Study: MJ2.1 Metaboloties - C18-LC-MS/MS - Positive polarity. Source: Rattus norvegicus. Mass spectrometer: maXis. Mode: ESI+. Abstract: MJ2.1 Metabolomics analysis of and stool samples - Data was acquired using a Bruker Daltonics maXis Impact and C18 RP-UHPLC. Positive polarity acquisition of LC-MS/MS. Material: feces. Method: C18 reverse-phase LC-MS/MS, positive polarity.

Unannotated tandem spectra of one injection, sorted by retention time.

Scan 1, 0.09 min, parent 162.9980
55.935  3
80.945  15
84.960  49
98.956  3
102.970  14
105.034  4
116.966  53
117.966  3
120.981  11
134.013  3
139.982  100
140.030  21
140.982  6

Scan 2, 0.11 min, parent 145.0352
56.965  5
84.960  100
97.008  6
102.970  29
120.981  21
121.966  5
122.019  79

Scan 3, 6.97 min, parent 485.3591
90.990  6
154.047  6
321.274  23
322.278  7
485.362  100

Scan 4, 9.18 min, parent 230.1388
55.078  4
108.919  5
116.878  4
118.949  9
120.965  6
121.973  33
136.960  7
144.989  5
148.087  26
165.962  44
184.889  47
189.113  8
230.142  100

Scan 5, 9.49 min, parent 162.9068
122.071  100
136.087  20
140.081  33
